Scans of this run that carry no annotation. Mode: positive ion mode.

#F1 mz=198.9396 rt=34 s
-----
84.9598 Th, 100
100.0244 Th, 16
102.9702 Th, 17
105.0033 Th, 8
106.9920 Th, 8
110.0087 Th, 22
125.0023 Th, 8
128.0192 Th, 98
130.0166 Th, 16
146.0299 Th, 10
158.0029 Th, 8
173.9767 Th, 10
180.9819 Th, 28
181.9655 Th, 7
186.9845 Th, 7
187.9876 Th, 10
188.9555 Th, 7
196.9925 Th, 9
-----

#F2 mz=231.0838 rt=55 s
-----
83.0496 Th, 2
84.0446 Th, 2
86.0965 Th, 2
88.0758 Th, 2
97.0285 Th, 2
109.0649 Th, 2
110.0599 Th, 2
111.0440 Th, 2
112.0871 Th, 3
126.0549 Th, 3
128.0706 Th, 2
139.0389 Th, 2
151.0754 Th, 2
167.0822 Th, 2
171.0771 Th, 3
199.0578 Th, 2
213.1238 Th, 3
231.0840 Th, 100
-----

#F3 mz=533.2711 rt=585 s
-----
81.0700 Th, 15
93.0700 Th, 14
95.0854 Th, 17
97.0647 Th, 11
105.0699 Th, 10
107.0856 Th, 13
109.0645 Th, 11
109.1010 Th, 11
111.0806 Th, 9
119.0855 Th, 13
121.1012 Th, 15
123.0802 Th, 14
123.1167 Th, 9
131.0851 Th, 9
133.1012 Th, 13
161.0962 Th, 10
171.1166 Th, 9
533.2700 Th, 100
-----

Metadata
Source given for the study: environmental samples
Mass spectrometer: Q Exactive
Setting: pier surface seawater
Material: surface seawater dissolved organic matter
Extract: solid phase extraction (PPL)
Study: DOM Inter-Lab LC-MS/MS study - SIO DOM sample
